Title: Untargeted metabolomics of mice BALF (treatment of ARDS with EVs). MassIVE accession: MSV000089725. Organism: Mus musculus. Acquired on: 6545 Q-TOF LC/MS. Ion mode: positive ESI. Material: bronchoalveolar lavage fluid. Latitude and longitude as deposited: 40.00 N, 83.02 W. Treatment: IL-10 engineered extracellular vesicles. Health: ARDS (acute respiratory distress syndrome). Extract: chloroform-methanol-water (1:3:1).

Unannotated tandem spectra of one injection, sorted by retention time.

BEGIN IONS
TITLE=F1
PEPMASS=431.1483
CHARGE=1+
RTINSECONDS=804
69.034 29
105.069 100
109.025 29
116.996 25
125.097 29
147.007 74
147.065 30
149.019 40
161.020 66
163.033 25
177.008 24
178.027 27
195.101 30
197.056 21
201.044 23
225.045 35
239.063 25
247.058 21
261.070 21
302.964 29
335.153 35
367.181 40
END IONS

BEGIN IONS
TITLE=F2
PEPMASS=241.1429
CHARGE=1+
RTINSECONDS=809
69.068 100
84.956 28
121.101 42
136.930 50
136.967 5
160.913 32
190.937 57
207.034 15
209.105 37
223.063 14
END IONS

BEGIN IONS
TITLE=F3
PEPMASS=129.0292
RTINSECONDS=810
84.960 14
96.938 3
97.005 22
98.994 4
100.932 8
109.023 2
112.978 1
115.015 3
129.030 100
END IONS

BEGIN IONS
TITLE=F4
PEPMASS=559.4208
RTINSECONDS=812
243.155 1
327.135 1
441.260 1
461.057 2
500.068 3
540.285 1
549.540 2
555.121 3
557.230 4
557.310 1
559.421 100
END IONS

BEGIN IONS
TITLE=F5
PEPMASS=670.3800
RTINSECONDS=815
89.060 2
243.151 1
266.155 1
324.194 2
397.249 1
435.251 1
535.303 2
637.220 3
647.366 1
650.150 4
650.200 1
654.626 4
655.776 4
661.581 3
666.984 4
668.230 11
668.350 2
670.376 100
END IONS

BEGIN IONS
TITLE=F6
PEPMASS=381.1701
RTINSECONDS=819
225.148 6
246.995 3
249.824 1
295.185 8
331.392 2
333.049 13
336.704 6
344.837 5
348.804 7
348.866 2
348.895 1
348.923 7
349.038 4
349.175 7
350.049 2
360.882 2
363.175 1
363.907 5
364.757 7
370.141 9
370.180 1
381.172 100
END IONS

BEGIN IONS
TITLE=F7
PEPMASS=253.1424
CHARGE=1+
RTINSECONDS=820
69.068 21
84.960 100
92.979 25
96.089 21
127.112 50
145.088 64
151.112 41
160.120 10
161.061 37
169.087 16
174.953 33
188.915 100
188.989 5
189.075 16
190.939 47
202.954 8
207.073 28
216.940 5
220.994 17
221.106 20
END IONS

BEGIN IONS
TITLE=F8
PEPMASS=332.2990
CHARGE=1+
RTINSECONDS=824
57.069 10
114.074 9
143.044 4
202.040 4
217.979 4
243.254 5
256.270 11
268.172 6
274.274 15
282.262 88
296.239 4
332.301 100
END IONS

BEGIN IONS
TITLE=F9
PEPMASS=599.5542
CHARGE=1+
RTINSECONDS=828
57.032 7
126.057 5
143.084 5
158.101 5
281.265 12
282.261 100
283.262 7
300.291 16
326.287 48
327.289 9
572.641 9
581.529 5
599.554 75
END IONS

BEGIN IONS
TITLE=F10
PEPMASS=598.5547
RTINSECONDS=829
252.059 1
325.310 5
427.341 1
568.562 1
577.144 1
579.831 2
580.382 1
580.529 1
591.638 7
596.819 2
598.556 100
END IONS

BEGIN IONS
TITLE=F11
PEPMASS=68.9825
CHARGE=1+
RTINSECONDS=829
68.982 100
69.021 5
END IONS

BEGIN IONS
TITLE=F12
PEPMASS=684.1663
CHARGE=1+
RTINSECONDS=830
73.063 4
153.093 5
231.128 5
384.036 5
416.502 5
498.150 5
521.141 22
594.170 41
638.162 100
639.163 6
676.179 5
END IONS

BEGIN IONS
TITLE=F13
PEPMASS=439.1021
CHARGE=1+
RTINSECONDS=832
82.073 48
109.101 39
125.095 26
131.918 13
144.071 66
190.934 46
221.140 44
225.109 14
284.924 40
301.813 18
317.850 21
333.130 23
351.827 18
363.009 48
382.803 14
387.966 18
393.016 36
395.369 31
407.090 16
429.709 50
435.218 20
439.100 100
END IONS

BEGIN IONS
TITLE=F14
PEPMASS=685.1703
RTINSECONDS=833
67.015 2
545.127 1
568.401 5
568.514 1
593.157 1
637.319 1
638.160 4
638.679 1
639.166 16
641.676 1
672.395 2
676.545 5
676.614 2
676.686 1
678.428 5
678.540 1
679.833 2
680.998 3
681.290 5
683.283 5
683.371 2
685.172 100
END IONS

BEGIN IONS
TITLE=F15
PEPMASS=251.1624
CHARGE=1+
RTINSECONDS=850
84.962 44
85.063 31
99.080 8
114.967 11
139.003 14
149.024 52
160.990 13
173.012 25
173.961 16
179.002 18
187.026 8
191.104 19
195.100 21
195.129 9
205.039 19
205.053 7
214.944 16
215.938 21
218.941 7
223.136 12
232.971 14
251.161 100
END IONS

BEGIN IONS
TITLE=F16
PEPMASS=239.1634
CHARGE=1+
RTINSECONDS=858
81.071 19
84.959 31
84.971 8
85.100 11
88.977 21
95.085 21
160.936 26
160.971 12
163.076 29
163.112 2
176.831 8
181.161 22
194.097 9
206.949 7
220.058 2
239.162 100
END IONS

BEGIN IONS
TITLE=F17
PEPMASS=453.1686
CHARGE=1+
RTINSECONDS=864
67.017 15
73.064 8
81.033 7
89.058 10
113.059 3
131.066 5
133.086 10
177.108 7
209.107 8
211.108 6
221.141 9
289.076 8
295.101 6
321.205 4
351.162 11
361.810 8
385.226 12
397.175 4
407.227 5
421.235 4
447.223 8
453.170 100
END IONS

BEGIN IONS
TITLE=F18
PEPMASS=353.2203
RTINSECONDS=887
89.062 61
133.087 100
155.095 20
177.111 51
178.115 12
189.106 18
243.149 58
243.857 6
265.164 39
274.963 7
288.868 12
294.850 38
302.894 10
307.953 5
309.188 20
320.201 26
323.864 48
331.175 34
331.209 43
335.379 20
351.210 6
353.217 94
END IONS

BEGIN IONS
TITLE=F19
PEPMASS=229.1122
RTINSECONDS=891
166.821 4
194.162 32
197.009 9
197.084 100
197.130 10
213.073 42
END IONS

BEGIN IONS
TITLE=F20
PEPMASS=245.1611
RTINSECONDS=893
93.070 3
152.151 13
153.130 12
154.131 7
181.106 23
192.182 66
213.134 87
226.958 16
227.219 4
229.096 10
245.160 100
END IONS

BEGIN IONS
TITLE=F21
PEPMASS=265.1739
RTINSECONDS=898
177.114 100
199.121 15
201.941 8
209.117 7
232.992 23
233.023 6
233.906 7
234.034 43
247.014 8
247.167 6
248.088 5
248.195 17
249.089 24
END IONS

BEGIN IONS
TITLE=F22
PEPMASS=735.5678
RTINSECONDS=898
80.053 5
89.061 3
128.073 4
364.205 4
506.325 5
521.216 5
548.307 6
621.980 4
649.205 6
668.279 5
691.428 4
693.210 4
705.413 4
718.898 4
719.051 6
720.566 4
721.096 3
725.421 5
732.817 5
733.769 4
734.008 6
735.570 100
END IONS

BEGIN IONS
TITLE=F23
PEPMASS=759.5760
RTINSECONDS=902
165.058 2
184.074 3
321.395 5
597.342 2
672.665 5
731.420 5
738.928 1
743.471 2
756.067 1
756.556 2
757.751 2
759.574 100
END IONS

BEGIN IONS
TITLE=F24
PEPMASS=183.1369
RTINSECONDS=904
67.055 15
127.074 6
150.992 18
155.047 5
165.048 9
165.073 7
183.136 100
END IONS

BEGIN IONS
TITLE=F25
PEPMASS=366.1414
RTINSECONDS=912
263.204 2
333.186 1
334.171 2
334.195 6
335.166 1
349.322 1
366.141 100
END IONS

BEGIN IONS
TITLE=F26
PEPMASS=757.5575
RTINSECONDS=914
146.984 2
184.073 2
219.108 4
221.132 2
331.177 1
674.012 1
679.371 1
681.125 3
697.127 4
715.410 5
725.620 1
729.515 2
735.572 1
747.368 1
750.154 5
752.411 1
753.233 3
755.186 5
755.971 1
757.556 100
END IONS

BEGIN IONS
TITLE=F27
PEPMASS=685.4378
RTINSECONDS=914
73.067 3
89.060 1
177.115 3
224.140 1
365.133 1
373.184 1
441.296 1
520.192 1
652.889 3
655.414 5
666.667 5
668.281 1
672.962 2
676.376 2
676.526 5
679.291 5
681.129 1
682.010 2
682.797 3
683.802 4
683.847 4
685.438 100
END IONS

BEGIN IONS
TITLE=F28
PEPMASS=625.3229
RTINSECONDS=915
117.089 2
133.083 5
199.125 4
294.180 4
353.212 3
397.241 2
535.799 7
535.911 1
544.971 2
561.020 2
590.136 7
590.257 1
593.329 2
593.389 3
593.906 2
613.449 3
622.504 7
623.676 7
625.323 100
END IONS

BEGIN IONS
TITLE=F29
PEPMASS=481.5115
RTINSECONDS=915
82.944 1
89.060 4
89.080 1
249.242 1
251.194 1
305.791 1
331.171 2
362.169 1
404.907 2
430.964 5
435.113 1
435.207 1
448.238 1
448.824 1
449.105 2
449.248 2
449.859 2
458.723 3
463.314 2
463.718 3
464.969 1
481.511 100
END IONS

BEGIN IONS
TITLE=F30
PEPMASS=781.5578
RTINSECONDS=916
85.098 2
117.087 1
177.113 1
239.239 2
454.780 3
576.518 2
599.505 2
723.493 1
729.546 1
736.533 2
743.273 3
755.759 1
756.544 1
760.611 2
768.716 3
768.750 4
769.593 5
773.161 1
779.896 2
781.557 100
END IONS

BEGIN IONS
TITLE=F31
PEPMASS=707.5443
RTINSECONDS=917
73.064 2
124.080 3
184.068 2
185.084 2
284.886 6
300.190 1
485.288 2
512.258 3
574.358 1
655.055 2
660.516 3
683.007 6
685.494 6
691.283 2
696.024 4
698.241 1
698.936 3
703.766 6
704.977 3
705.188 1
705.569 1
707.544 100
END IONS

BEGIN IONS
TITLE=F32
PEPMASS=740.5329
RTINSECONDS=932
91.052 3
263.316 1
490.277 1
599.505 3
600.500 2
601.063 1
616.358 2
644.497 1
681.479 2
690.676 1
690.811 2
709.011 2
717.934 2
717.983 1
719.476 3
723.358 2
725.553 2
729.022 1
730.911 3
731.234 1
740.532 100
END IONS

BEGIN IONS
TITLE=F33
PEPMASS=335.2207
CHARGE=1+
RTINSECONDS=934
56.962 13
57.068 4
71.087 9
133.098 9
151.106 2
163.045 8
165.084 11
183.113 21
221.075 6
259.152 15
266.733 1
272.145 11
273.129 6
285.010 14
291.186 2
298.906 7
317.162 3
317.191 5
318.681 2
320.949 2
325.158 2
335.223 100
END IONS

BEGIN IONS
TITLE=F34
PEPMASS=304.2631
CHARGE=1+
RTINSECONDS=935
83.087 48
86.054 79
111.117 13
131.082 13
173.009 18
209.190 9
212.236 17
242.983 5
295.191 61
304.268 100
END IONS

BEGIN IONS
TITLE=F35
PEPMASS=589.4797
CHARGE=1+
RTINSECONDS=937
81.035 7
111.075 3
248.135 2
258.161 5
260.125 4
282.085 3
297.740 2
301.145 4
306.243 6
320.999 2
401.269 4
411.282 2
417.201 2
423.199 2
434.701 2
467.249 2
502.439 2
515.443 3
540.104 4
541.209 2
586.304 3
589.478 100
END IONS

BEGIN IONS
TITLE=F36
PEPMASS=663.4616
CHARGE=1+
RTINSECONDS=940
57.069 15
91.058 7
99.115 8
121.063 6
141.091 7
261.052 5
383.136 4
439.208 11
495.267 64
497.345 6
513.280 7
519.328 6
528.027 7
551.194 6
551.332 92
552.333 10
607.392 67
617.189 7
638.700 6
643.004 8
645.505 6
663.463 100
END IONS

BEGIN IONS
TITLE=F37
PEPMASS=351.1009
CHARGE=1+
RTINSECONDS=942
89.061 31
95.088 21
97.097 6
129.053 58
137.078 100
137.121 5
140.978 30
140.998 5
152.116 67
165.130 68
177.119 47
193.058 51
254.947 6
268.160 14
271.746 8
277.180 17
285.233 19
288.949 77
291.141 33
294.237 40
319.195 9
319.221 19
END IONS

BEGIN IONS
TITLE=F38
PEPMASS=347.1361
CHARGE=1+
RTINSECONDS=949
86.993 8
173.008 4
177.056 7
216.999 100
218.002 4
235.010 24
249.113 4
291.076 7
329.159 6
347.137 4
END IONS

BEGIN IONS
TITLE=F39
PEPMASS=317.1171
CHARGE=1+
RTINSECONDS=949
71.086 20
81.068 16
82.944 37
86.956 24
105.035 72
111.045 16
131.085 40
173.097 59
191.111 56
206.889 10
221.141 61
221.188 77
227.131 69
243.228 44
253.136 30
271.144 15
272.209 11
281.227 48
295.199 37
299.158 19
300.198 43
317.117 100
END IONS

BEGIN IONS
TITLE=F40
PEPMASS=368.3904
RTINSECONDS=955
129.055 1
199.964 1
313.122 2
317.162 1
319.037 12
333.198 1
337.024 1
350.994 1
351.065 1
368.391 100
END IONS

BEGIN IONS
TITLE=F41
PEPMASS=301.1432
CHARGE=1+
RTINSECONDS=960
72.080 81
83.083 46
109.100 29
111.119 20
140.142 19
155.122 73
236.970 13
240.231 31
241.847 11
247.919 38
259.206 27
283.141 60
283.171 14
285.189 40
301.139 100
END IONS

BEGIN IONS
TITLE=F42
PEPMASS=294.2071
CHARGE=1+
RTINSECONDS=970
59.049 62
59.078 4
112.034 14
186.105 37
216.923 16
232.933 43
238.111 19
242.992 25
294.210 100
END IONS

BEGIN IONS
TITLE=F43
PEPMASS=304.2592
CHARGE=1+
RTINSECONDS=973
58.075 24
71.047 8
72.090 72
85.099 47
95.084 9
111.117 41
113.081 43
119.084 6
209.919 35
209.934 11
226.116 33
238.916 25
242.976 10
252.021 4
275.015 42
275.043 6
277.922 44
286.901 30
304.257 100
END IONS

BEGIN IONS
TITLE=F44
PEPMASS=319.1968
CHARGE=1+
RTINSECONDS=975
84.959 2
121.033 5
161.130 4
165.168 3
177.002 4
192.146 2
195.224 1
225.160 1
227.001 5
241.216 3
243.079 9
243.204 2
256.995 18
272.954 10
274.237 3
287.006 14
287.112 5
287.158 3
288.015 7
306.887 5
317.204 1
319.197 100
END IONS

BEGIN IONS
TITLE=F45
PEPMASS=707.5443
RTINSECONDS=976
95.050 1
98.982 2
184.076 1
185.079 1
343.200 1
368.068 1
607.391 1
663.474 1
675.474 1
685.373 1
707.543 100
END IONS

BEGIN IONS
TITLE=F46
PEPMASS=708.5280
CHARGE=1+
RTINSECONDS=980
57.069 6
58.958 4
124.079 4
133.087 11
184.073 100
185.078 23
186.078 16
231.140 4
391.152 4
495.264 21
551.331 14
607.391 35
608.396 4
663.455 17
END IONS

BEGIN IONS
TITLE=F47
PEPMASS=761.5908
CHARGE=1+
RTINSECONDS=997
184.075 100
185.078 14
761.588 12
END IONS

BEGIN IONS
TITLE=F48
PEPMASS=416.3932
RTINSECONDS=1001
157.084 1
259.057 1
315.270 1
327.221 1
352.226 2
360.329 3
361.324 2
371.079 2
385.168 1
398.337 1
398.408 1
399.772 2
400.282 3
416.393 100
END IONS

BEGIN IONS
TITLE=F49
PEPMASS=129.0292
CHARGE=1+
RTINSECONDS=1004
52.949 11
56.943 9
68.982 18
76.997 8
79.012 13
83.011 7
84.962 6
85.024 7
94.986 7
97.004 100
107.011 5
109.023 12
END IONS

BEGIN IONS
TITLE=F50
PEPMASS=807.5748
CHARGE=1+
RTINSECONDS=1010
184.074 100
185.078 15
807.576 12
END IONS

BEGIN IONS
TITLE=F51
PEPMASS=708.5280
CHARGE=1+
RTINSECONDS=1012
75.025 4
89.061 4
127.008 4
184.074 100
185.077 33
186.078 5
481.511 12
495.264 10
551.332 15
607.392 18
608.400 5
663.455 24
END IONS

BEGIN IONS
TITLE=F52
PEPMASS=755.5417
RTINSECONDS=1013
146.977 1
358.312 1
419.397 1
572.467 1
696.473 3
697.470 1
699.509 1
728.525 1
729.525 1
732.547 1
743.250 1
749.749 3
755.543 100
END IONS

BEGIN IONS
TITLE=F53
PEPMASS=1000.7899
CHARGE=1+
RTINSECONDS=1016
469.327 5
495.266 5
551.330 44
575.274 5
607.392 81
608.393 4
663.456 100
664.464 7
END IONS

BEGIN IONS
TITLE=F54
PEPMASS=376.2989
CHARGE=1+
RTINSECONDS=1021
75.045 94
92.060 100
92.089 4
102.092 76
208.944 52
209.081 52
230.976 51
240.957 25
269.870 54
277.199 61
280.241 18
326.880 27
330.987 21
338.329 10
END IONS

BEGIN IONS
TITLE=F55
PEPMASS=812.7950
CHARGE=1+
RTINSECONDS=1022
146.983 5
184.073 36
185.076 9
186.079 8
360.326 17
475.462 100
476.464 8
723.483 5
END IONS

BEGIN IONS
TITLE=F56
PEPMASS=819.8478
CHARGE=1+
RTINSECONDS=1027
59.048 4
72.080 5
86.097 6
162.956 4
184.075 10
361.250 5
413.390 13
441.424 6
481.287 4
481.510 53
482.289 8
482.514 100
END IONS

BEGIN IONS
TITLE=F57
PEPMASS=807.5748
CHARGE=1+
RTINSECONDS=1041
86.095 5
184.074 100
185.077 11
807.572 15
END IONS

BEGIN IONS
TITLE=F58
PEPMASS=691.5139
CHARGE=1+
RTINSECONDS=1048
57.069 11
80.055 6
80.945 3
109.104 3
121.100 3
127.145 8
146.981 3
184.073 17
211.114 8
219.212 4
230.248 3
341.341 3
342.354 4
503.338 2
504.346 3
525.413 11
547.407 4
550.486 2
554.872 3
565.417 4
646.234 3
691.512 100
END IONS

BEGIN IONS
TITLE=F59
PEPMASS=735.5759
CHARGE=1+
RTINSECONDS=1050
184.074 100
185.077 11
735.575 14
END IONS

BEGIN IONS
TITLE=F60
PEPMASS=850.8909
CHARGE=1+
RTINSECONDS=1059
186.222 5
369.382 12
397.418 74
398.419 58
453.480 73
454.481 100
455.484 5
478.324 5
481.516 5
482.514 8
723.493 4
782.572 6
END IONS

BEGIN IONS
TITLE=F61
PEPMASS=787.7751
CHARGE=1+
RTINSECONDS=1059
184.074 61
185.077 12
391.368 100
392.370 4
419.400 95
420.400 8
504.337 4
END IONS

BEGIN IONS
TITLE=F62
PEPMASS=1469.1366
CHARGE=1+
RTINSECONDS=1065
86.096 5
184.074 72
185.077 6
255.150 3
734.571 46
735.577 32
736.578 5
958.867 3
1422.726 4
1469.140 100
END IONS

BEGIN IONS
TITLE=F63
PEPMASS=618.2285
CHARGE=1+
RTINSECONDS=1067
59.049 100
83.052 9
86.069 6
117.091 9
175.132 8
419.398 12
467.197 5
618.232 23
END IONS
